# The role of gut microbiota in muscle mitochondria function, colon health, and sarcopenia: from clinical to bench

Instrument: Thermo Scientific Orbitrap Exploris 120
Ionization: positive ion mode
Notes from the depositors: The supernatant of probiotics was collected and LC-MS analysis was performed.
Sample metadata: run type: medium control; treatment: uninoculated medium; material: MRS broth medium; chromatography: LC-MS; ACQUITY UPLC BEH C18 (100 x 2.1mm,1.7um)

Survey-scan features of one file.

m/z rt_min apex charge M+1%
109.1 2.37 1.1e6 - -
288.2 2.38 3.1e6 - -
793.4 2.38 1.4e6 - -
112.1 2.40 8.2e6 - -
251.1 2.40 3.3e6 - -
506.2 2.40 2.9e6 - -
771.4 2.40 2.6e6 - -
878.0 2.40 9.6e5 - -
84.5 2.41 7.2e6 - -
86.9 2.41 5.4e6 - -
770.9 2.41 4.0e6 1 36
266.1 2.41 3.2e6 - -
740.9 2.41 2.8e6 - -
84.6 2.41 2.4e6 - -
87.1 2.41 2.1e6 - -
282.1 2.41 1.2e6 - -
427.2 2.41 1.1e6 - -
89.4 2.42 3.9e6 - -
235.1 2.42 2.2e6 - -
792.9 2.42 1.9e6 - -
814.9 2.42 1.7e6 - -
318.2 2.42 1.6e6 - -
815.5 2.42 1.5e6 - -
89.5 2.42 1.3e6 - -
441.2 2.43 1.2e6 - -
210.1 2.44 1.0e6 - -
274.2 2.44 7.9e5 - -
340.2 2.44 6.9e5 - -
293.2 2.47 2.7e6 - -
391.2 2.47 1.5e6 - -
457.3 2.47 1.1e6 - -
109.1 2.48 7.7e6 - -
127.1 2.48 4.7e6 - -
287.2 2.48 3.4e6 - -
238.1 2.48 2.2e6 - -
199.1 2.48 1.6e6 - -
155.1 2.48 9.3e5 - -
749.4 2.48 8.4e5 - -
850.0 2.50 8.3e6 - -
218.1 2.50 6.6e6 - -
894.0 2.50 4.1e6 - -
762.9 2.50 2.6e6 - -
94.3 2.50 2.2e6 - -
784.9 2.50 2.1e6 - -
116.1 2.50 1.5e6 - -
859.0 2.50 1.5e6 1 34
96.7 2.50 1.4e6 - -
851.5 2.50 1.3e6 - -
743.4 2.50 1.3e6 - -
771.4 2.50 1.3e6 - -
724.4 2.50 1.1e6 - -
176.1 2.50 9.5e5 - -
881.0 2.50 8.8e5 - -
350.2 2.50 8.4e5 - -
793.9 2.50 8.2e5 - -
724.9 2.50 7.6e5 - -
838.0 2.50 6.0e5 - -
296.2 2.50 5.9e5 - -
903.0 2.50 5.7e5 - -
173.1 2.50 5.6e5 - -
328.2 2.51 6.4e6 1 20
276.1 2.51 3.5e6 - -
303.2 2.51 1.6e6 - -
91.9 2.51 1.6e6 - -
795.9 2.51 1.3e6 - -
421.2 2.51 8.8e5 - -
581.0 2.51 8.3e5 - -
473.3 2.51 7.0e5 - -
253.1 2.52 4.7e6 - -
784.5 2.52 2.4e6 - -
91.8 2.52 2.4e6 - -
765.4 2.52 1.8e6 1 33
773.9 2.52 1.3e6 - -
246.2 2.52 1.2e6 - -
765.9 2.52 1.1e6 - -
743.9 2.52 8.4e5 - -
99.2 2.52 7.1e5 - -
746.4 2.52 6.0e5 - -
248.1 2.52 5.6e5 - -
616.7 2.53 4.6e6 - -
937.6 2.53 4.2e6 - -
809.4 2.53 3.4e6 1 49
809.9 2.53 2.9e6 - -
787.4 2.53 2.8e6 - -
99.1 2.53 2.5e6 - -
646.1 2.53 2.1e6 - -
837.0 2.53 1.9e6 - -
817.9 2.53 1.7e6 - -
795.4 2.53 1.6e6 1 70
378.2 2.53 1.2e6 - -
807.5 2.53 1.2e6 - -
773.4 2.53 9.8e5 - -
916.6 2.53 9.1e5 - -
721.4 2.53 6.3e5 - -
830.0 2.53 5.4e5 - -
302.1 2.54 7.3e6 - -
872.0 2.54 6.2e6 - -
831.5 2.54 4.0e6 1 52
832.0 2.54 3.8e6 - -
839.4 2.54 3.5e6 1 30
854.0 2.54 3.3e6 - -
385.2 2.54 3.1e6 - -
787.9 2.54 3.1e6 - -
875.5 2.54 3.0e6 1 43
853.5 2.54 3.0e6 1 46
627.3 2.54 2.5e6 - -
862.0 2.54 2.5e6 - -
861.5 2.54 2.4e6 1 66
839.9 2.54 2.2e6 - -
876.0 2.54 2.1e6 - -
938.1 2.54 2.0e6 - -
817.4 2.54 2.0e6 1 64
304.2 2.54 2.0e6 - -
789.4 2.54 2.0e6 - -
790.4 2.54 1.9e6 1 57
884.0 2.54 1.8e6 - -
216.1 2.54 1.7e6 - -
429.3 2.54 1.6e6 - -
898.0 2.54 1.5e6 - -
345.1 2.54 1.5e6 - -
153.1 2.54 1.5e6 - -
883.5 2.54 1.4e6 1 47
373.2 2.54 1.4e6 - -
960.1 2.54 1.3e6 - -
905.5 2.54 1.2e6 - -
258.1 2.54 1.0e6 - -
201.1 2.54 6.4e5 - -
541.3 2.54 6.1e5 - -
367.1 2.54 5.6e5 - -
182.1 2.55 6.2e6 1 9
674.4 2.55 3.3e6 1 26
660.4 2.55 3.1e6 - -
269.2 2.55 2.4e6 1 27
413.3 2.55 2.1e6 - -
427.2 2.55 1.8e6 - -
897.5 2.55 1.5e6 - -
239.1 2.55 1.4e6 - -
389.2 2.55 1.3e6 - -
186.1 2.55 9.8e5 - -
851.0 2.55 9.6e5 - -
185.1 2.55 8.2e5 - -
180.1 2.55 7.1e5 - -
426.2 2.55 6.3e5 - -
211.1 2.55 5.6e5 - -
156.1 2.55 5.5e5 - -
227.1 2.56 4.9e6 - -
359.2 2.56 3.3e6 1 16
174.1 2.56 2.8e6 - -
130.1 2.56 2.8e6 - -
581.4 2.56 2.6e6 - -
244.1 2.56 2.4e6 - -
94.3 2.56 1.3e6 - -
178.1 2.56 7.3e5 - -
288.2 2.57 3.6e6 - -
274.2 2.57 3.3e6 - -
310.2 2.57 2.4e6 - -
399.3 2.57 2.4e6 1 20
675.1 2.57 1.9e6 - -
194.2 2.57 1.9e6 1 16
617.0 2.57 1.3e6 - -
268.1 2.57 1.0e6 - -
179.1 2.57 9.4e5 - -
223.1 2.57 8.5e5 - -
222.2 2.57 8.1e5 - -
271.1 2.57 7.8e5 - -
144.1 2.57 7.4e5 - -
714.4 2.57 5.7e5 - -
937.1 2.58 7.7e6 - -
379.2 2.58 6.9e6 1 16
631.1 2.58 6.8e6 - -
659.7 2.58 5.2e6 1 26
660.1 2.58 5.2e6 - -
645.7 2.58 4.8e6 - -
187.1 2.58 3.6e6 - -
415.2 2.58 3.4e6 1 18
674.7 2.58 2.8e6 - -
72.1 2.58 1.9e6 - -
540.3 2.58 1.4e6 - -
1002.6 2.58 1.4e6 1 52
689.8 2.58 1.2e6 - -
193.1 2.58 1.1e6 - -
695.4 2.58 1.0e6 - -
464.3 2.58 9.0e5 - -
320.2 2.58 8.0e5 - -
718.8 2.58 7.5e5 - -
1025.1 2.58 7.1e5 - -
959.1 2.60 5.3e6 - -
609.4 2.60 5.2e6 1 32
958.6 2.60 4.8e6 1 52
980.6 2.60 3.0e6 1 53
981.1 2.60 2.7e6 1 28
254.1 2.60 2.7e6 - -
689.1 2.60 2.3e6 1 28
338.2 2.60 1.8e6 - -
742.4 2.60 1.5e6 - -
703.8 2.60 1.3e6 - -
382.2 2.60 1.1e6 - -
326.2 2.60 1.1e6 - -
718.4 2.60 9.1e5 - -
1024.6 2.60 9.1e5 - -
